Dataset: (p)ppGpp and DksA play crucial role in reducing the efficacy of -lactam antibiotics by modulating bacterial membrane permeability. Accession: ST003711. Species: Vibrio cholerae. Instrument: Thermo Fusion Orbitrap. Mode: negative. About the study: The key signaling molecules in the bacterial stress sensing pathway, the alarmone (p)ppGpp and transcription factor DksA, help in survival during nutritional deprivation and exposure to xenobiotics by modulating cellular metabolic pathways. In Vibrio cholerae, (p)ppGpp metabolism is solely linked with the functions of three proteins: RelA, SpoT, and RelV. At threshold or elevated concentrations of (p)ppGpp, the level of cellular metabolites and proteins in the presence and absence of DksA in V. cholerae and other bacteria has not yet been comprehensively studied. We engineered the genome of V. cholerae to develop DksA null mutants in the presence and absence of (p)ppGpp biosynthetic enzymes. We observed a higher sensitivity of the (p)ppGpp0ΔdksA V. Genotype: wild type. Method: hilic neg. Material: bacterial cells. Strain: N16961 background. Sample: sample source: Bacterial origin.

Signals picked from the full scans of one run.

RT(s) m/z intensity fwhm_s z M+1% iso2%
8 305.082 2.0e4 9 - - -
8 158.847 1.1e4 44 - - -
8 186.883 5.5e3 30 - - -
10 213.056 2.1e4 9 - - -
10 264.838 5.6e3 35 - - -
10 174.970 5.5e3 16 - - -
12 222.850 1.0e4 35 - - -
12 160.844 9.7e3 32 - - -
12 184.886 7.1e3 43 - - -
12 161.842 6.8e3 41 - - -
12 404.952 5.2e3 11 - - -
12 356.836 5.2e3 44 - - -
14 598.597 6.5e3 44 - - -
14 244.890 5.5e3 19 - - -
16 218.960 8.5e3 46 - - -
16 163.839 5.5e3 25 - - -
19 998.092 5.1e3 18 - - -
21 608.626 6.0e3 30 - - -
21 231.979 4.9e3 11 - - -
23 192.959 6.4e3 23 - - -
23 370.991 5.0e3 37 - - -
26 433.649 5.0e3 34 - - -
26 526.542 5.0e3 19 - - -
28 768.308 5.4e3 32 - - -
30 976.130 6.2e3 34 - - -
30 293.003 5.4e3 27 - - -
31 169.877 5.5e3 9 - - -
31 680.428 5.4e3 14 - - -
31 188.972 5.2e3 39 - - -
31 418.656 5.1e3 46 - - -
33 443.200 5.8e3 27 - - -
33 93.034 5.5e3 34 - - -
35 294.924 6.1e3 46 - - -
35 215.033 5.4e3 34 - - -
35 257.240 5.1e3 21 - - -
37 329.153 8.9e3 39 - - -
37 352.945 5.8e3 16 - - -
37 328.749 5.8e3 21 - - -
37 500.620 5.7e3 18 - - -
37 994.101 5.6e3 27 - - -
37 468.248 5.5e3 37 - - -
37 157.052 5.4e3 18 - - -
39 192.863 5.3e3 16 - - -
39 382.873 5.0e3 16 - - -
40 536.527 4.9e3 21 - - -
42 169.877 8.6e3 18 - - -
42 145.087 5.7e3 25 - - -
42 278.862 5.4e3 30 - - -
42 524.545 5.3e3 25 - - -
44 286.912 5.1e3 7 - - -
44 468.792 5.1e3 12 - - -
46 212.921 5.3e3 21 - - -
46 374.985 5.1e3 35 - - -
47 118.041 6.3e3 37 - - -
49 118.918 8.4e3 14 - - -
51 117.929 1.9e4 14 - - -
51 115.921 1.4e4 18 - - -
51 100.933 5.4e3 12 - - -
53 381.247 3.4e4 7 - - -
53 341.180 3.0e4 9 1 17 -
53 661.439 2.6e4 11 - - -
53 327.164 2.3e4 9 1 18 -
53 489.278 2.2e4 7 - - -
53 433.215 1.5e4 7 - - -
55 421.227 5.1e4 7 1 30 -
55 367.231 4.7e4 7 - - -
55 266.148 4.6e4 5 - - -
55 395.130 2.9e4 7 - - -
55 385.102 2.2e4 9 - - -
55 393.172 1.1e4 7 - - -
56 441.253 4.5e4 7 1 18 -
56 404.219 2.8e4 9 - - -
56 249.150 2.6e4 5 - - -
56 351.200 1.7e4 7 - - -
56 339.256 1.1e4 9 - - -
56 340.864 1.1e4 11 - - -
56 475.262 9.3e3 7 - - -
56 284.174 7.7e3 9 - - -
58 162.982 4.9e4 7 - - -
58 321.175 2.7e4 7 - - -
58 285.135 7.8e3 7 - - -
60 731.487 4.2e4 7 - - -
60 705.472 3.0e4 7 - - -
60 843.480 2.9e4 7 - - -
60 819.412 2.7e4 7 - - -
60 672.456 2.4e4 7 2 83 -
60 743.488 2.1e4 7 - - -
60 685.463 1.2e4 5 - - -
60 801.491 1.1e4 9 - - -
62 337.275 5.3e4 7 - - -
62 735.482 4.4e4 7 - - -
62 575.426 3.8e4 5 - - -
62 761.498 2.5e4 7 - - -
62 300.263 2.3e4 11 - - -
63 309.244 4.8e4 5 - - -
63 643.435 4.2e4 7 - - -
63 195.139 4.2e4 7 - - -
63 379.226 4.2e4 5 - - -
63 793.420 3.0e4 7 - - -
63 132.900 2.9e4 21 - - -
63 327.254 2.1e4 7 - - -
63 699.479 2.0e4 18 2 77 -
63 257.212 1.2e4 11 - - -
65 426.217 4.9e4 5 - - -
65 765.492 4.7e4 7 - - -
65 91.022 4.4e4 5 - - -
65 467.244 4.0e4 11 - - -
65 700.488 2.9e4 21 - - -
65 295.189 2.7e4 9 - - -
65 314.078 2.6e4 7 - - -
65 660.957 2.6e4 12 - - -
65 845.659 2.3e4 14 1 69 -
65 299.027 2.2e4 11 - - -
65 207.139 1.1e4 9 - - -
65 136.893 1.1e4 18 - - -
67 309.171 5.3e4 7 - - -
67 358.213 5.2e4 7 - - -
67 287.223 5.2e4 7 - - -
67 428.338 5.1e4 9 - - -
67 426.323 4.0e4 5 - - -
67 421.155 3.5e4 9 - - -
67 431.868 3.5e4 9 - - -
67 436.684 3.4e4 9 - - -
67 166.051 3.2e4 12 - - -
67 225.025 3.0e4 11 - - -
67 93.034 3.0e4 7 - - -
67 313.239 2.9e4 11 - - -
67 255.196 2.7e4 9 - - -
67 688.482 2.4e4 12 - - -
67 448.282 1.9e4 7 - - -
69 529.244 5.2e4 7 - - -
69 395.244 3.3e4 5 - - -
69 227.165 2.9e4 11 - - -
69 283.192 1.9e4 7 - - -
70 158.061 4.9e4 11 - - -
70 169.087 3.8e4 7 - - -
70 162.056 2.5e4 7 - - -
70 198.041 2.1e4 9 - - -
72 445.187 5.4e4 7 - - -
72 267.114 4.0e4 7 - - -
72 155.108 3.5e4 7 - - -
72 126.017 3.3e4 9 - - -
72 177.092 1.4e4 11 - - -
72 150.002 1.3e4 37 - - -
72 313.166 1.0e4 9 - - -
74 505.208 5.1e4 7 - - -
74 155.071 4.4e4 12 - - -
74 71.014 4.4e4 9 - - -
74 113.061 4.2e4 9 - - -
74 285.207 3.6e4 7 - - -
74 141.092 2.8e4 9 - - -
74 241.108 2.0e4 11 - - -
74 215.129 1.5e4 23 - - -
74 701.493 1.4e4 21 - - -
74 373.187 1.3e4 11 - - -
74 359.171 1.1e4 9 - - -
74 114.019 7.7e3 30 - - -
76 200.093 5.1e4 5 - - -
76 317.161 4.8e4 7 - - -
76 185.082 3.7e4 11 - - -
76 305.161 3.6e4 7 - - -
76 363.203 3.4e4 7 - - -
76 289.166 3.2e4 7 - - -
76 185.118 3.0e4 9 - - -
76 199.134 2.9e4 9 - - -
76 317.197 2.9e4 7 - - -
76 347.208 2.4e4 7 - - -
76 243.124 2.2e4 9 - - -
76 248.114 2.2e4 7 - - -
76 201.113 2.1e4 9 - - -
76 227.129 2.1e4 9 - - -
76 303.145 2.0e4 7 - - -
76 331.176 1.9e4 12 - - -
76 303.181 1.9e4 7 - - -
76 329.161 1.5e4 11 - - -
76 315.145 1.5e4 12 - - -
76 197.118 1.4e4 7 - - -
76 813.491 1.4e4 14 - - -
76 299.150 1.3e4 9 - - -
76 289.129 1.3e4 7 - - -
76 139.076 1.2e4 9 - - -
76 359.208 1.2e4 9 - - -
76 387.202 1.2e4 9 - - -
76 327.218 1.1e4 9 - - -
76 417.213 1.1e4 9 - - -
76 111.045 1.0e4 12 - - -
76 327.145 9.6e3 9 - - -
76 343.176 9.6e3 12 - - -
76 97.066 9.0e3 11 - - -
76 415.234 8.8e3 12 - - -
77 145.087 4.9e4 5 - - -
77 658.446 4.6e4 7 1 43 -
77 99.009 4.4e4 7 - - -
77 159.103 4.0e4 9 - - -
77 173.118 3.5e4 7 - - -
77 177.056 3.5e4 14 - - -
77 357.156 3.5e4 7 - - -
77 702.509 3.3e4 11 1 42 -
77 257.176 2.8e4 9 - - -
77 199.098 2.6e4 11 - - -
